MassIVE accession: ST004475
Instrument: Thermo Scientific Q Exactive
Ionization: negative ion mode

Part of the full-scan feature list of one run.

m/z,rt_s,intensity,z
140.963,251,2.4e5,-
246.003,251,2.9e4,-
118.970,253,2.7e4,-
161.936,253,4.3e4,-
123.990,253,3.1e4,-
207.990,254,2.8e4,-
159.939,254,1.0e5,-
121.073,254,3.4e4,-
232.979,254,2.6e4,-
138.020,256,2.4e5,1
269.964,256,2.6e4,-
141.071,256,2.5e5,-
130.135,256,3.2e4,-
140.964,257,2.6e5,-
114.936,257,1.5e5,-
210.016,257,6.5e4,-
226.012,257,4.3e4,-
193.025,257,3.2e4,-
182.920,257,4.4e4,-
118.969,257,2.6e4,-
140.963,259,2.5e5,-
222.015,259,1.9e5,-
116.031,259,1.8e5,-
148.906,259,1.2e5,-
253.031,259,9.5e4,-
166.014,260,2.1e5,-
116.112,260,2.2e5,-
165.038,260,1.5e5,-
164.042,261,6.6e4,-
148.040,261,5.7e4,-
226.019,261,4.8e4,-
222.096,261,3.2e4,-
157.006,261,2.9e4,-
142.998,262,3.9e4,-
368.156,262,3.3e4,-
140.964,262,2.7e5,-
82.041,262,8.6e4,-
120.979,262,4.9e4,-
137.072,262,3.7e4,-
124.040,262,3.4e4,-
173.009,262,3.1e4,-
135.971,263,1.8e5,-
191.020,263,8.3e4,-
103.025,263,5.8e4,-
98.949,263,4.4e4,-
212.031,263,4.1e4,-
185.093,263,4.0e4,-
152.035,263,4.0e4,-
118.030,263,3.5e4,-
298.156,263,3.1e4,-
216.096,263,2.9e4,-
224.031,263,2.9e4,-
231.124,263,2.8e4,-
215.051,263,1.0e5,-
136.017,263,7.0e4,-
161.885,263,5.3e4,-
180.033,263,5.2e4,-
109.030,263,4.9e4,-
120.035,263,4.5e4,-
196.025,263,4.1e4,-
340.924,263,3.5e4,-
219.124,263,3.3e4,-
154.051,263,3.0e4,-
153.981,263,2.9e4,-
287.114,263,2.9e4,-
186.085,263,2.7e4,-
217.108,264,1.2e5,-
111.045,264,8.9e4,-
187.003,264,7.7e4,-
95.050,264,6.4e4,-
307.140,264,4.3e4,-
345.192,264,4.0e4,-
393.213,264,3.8e4,-
139.051,264,3.6e4,-
303.181,264,3.5e4,-
280.957,264,3.4e4,-
156.060,264,3.2e4,-
180.041,264,3.1e4,-
415.234,264,3.1e4,-
163.015,264,2.9e4,-
403.197,264,2.7e4,-
140.035,264,2.7e4,-
113.061,264,3.1e5,-
155.071,264,3.0e5,-
198.075,264,2.7e5,-
215.092,264,2.2e5,-
277.129,264,1.8e5,-
127.040,264,1.4e5,-
121.972,264,1.2e5,-
233.103,264,1.2e5,-
245.103,264,1.0e5,-
243.124,264,1.0e5,-
333.156,264,8.8e4,-
289.129,264,8.6e4,-
347.171,264,7.9e4,-
375.202,264,7.6e4,-
83.001,264,7.1e4,-
133.992,264,6.5e4,-
137.061,264,6.4e4,-
153.092,264,5.7e4,-
150.921,264,5.3e4,-
287.150,264,4.2e4,-
373.187,264,4.1e4,-
283.155,264,4.0e4,-
329.161,264,3.9e4,-
153.031,264,3.9e4,-
195.102,264,3.8e4,-
333.192,264,3.8e4,-
168.030,264,3.6e4,-
165.067,264,3.4e4,-
183.037,264,3.1e4,-
389.218,264,3.1e4,-
199.009,264,3.0e4,-
141.030,264,3.0e4,-
224.166,264,2.9e4,-
153.017,264,2.8e4,-
244.119,264,2.8e4,-
211.097,264,2.7e4,-
99.020,264,2.6e4,-
123.964,265,3.0e5,-
259.118,265,2.8e5,1
97.066,265,2.3e5,-
102.020,265,1.3e5,-
317.160,265,1.1e5,-
180.030,265,9.8e4,-
291.145,265,9.1e4,-
301.166,265,7.6e4,-
239.060,265,6.4e4,-
139.015,265,5.6e4,-
236.096,265,4.9e4,-
271.119,265,4.9e4,-
212.060,265,4.9e4,-
352.213,265,3.9e4,-
343.176,265,3.5e4,-
281.098,265,3.4e4,-
351.166,265,3.4e4,-
110.976,265,3.4e4,-
321.192,265,3.4e4,-
401.218,265,3.2e4,-
112.004,265,2.8e4,-
138.056,265,2.6e4,-
177.077,266,2.1e5,-
124.991,266,1.5e5,-
265.075,266,1.3e5,-
203.092,266,1.2e5,-
109.041,266,1.2e5,-
123.057,266,1.2e5,-
459.327,266,1.1e5,1
305.160,266,1.1e5,-
273.134,266,1.0e5,-
363.202,266,9.7e4,-
106.981,266,9.6e4,-
241.108,266,9.0e4,-
335.171,266,8.8e4,-
275.150,266,8.0e4,-
122.025,266,7.7e4,-
275.114,266,7.4e4,-
147.066,266,7.3e4,-
137.991,266,7.1e4,-
146.025,266,6.9e4,-
331.176,266,6.8e4,-
163.024,266,6.3e4,-
105.955,266,6.3e4,-
315.145,266,6.1e4,-
213.015,266,6.0e4,-
108.046,266,5.9e4,-
321.155,266,5.7e4,-
405.213,266,5.7e4,-
261.134,266,5.7e4,-
164.984,266,5.6e4,-
379.197,266,5.4e4,-
361.187,266,5.3e4,-
419.229,266,5.0e4,-
125.061,266,4.9e4,-
85.004,266,4.6e4,-
196.011,266,4.4e4,-
225.113,266,3.9e4,-
387.202,266,3.8e4,-
345.155,266,3.8e4,-
359.171,266,3.7e4,-
319.176,266,3.7e4,-
230.103,266,3.6e4,-
221.155,266,3.6e4,-
200.093,266,3.4e4,-
359.207,266,3.4e4,-
108.022,266,3.4e4,-
346.260,266,3.3e4,-
191.108,266,3.3e4,-
289.166,266,3.3e4,-
437.239,266,3.2e4,-
151.076,266,3.2e4,-
213.113,266,3.0e4,-
417.213,266,2.9e4,-
477.270,266,2.9e4,-
190.036,266,1.7e5,-
159.887,266,1.3e5,-
184.098,266,8.5e4,-
219.087,266,8.3e4,-
165.030,266,8.1e4,-
299.150,266,7.1e4,-
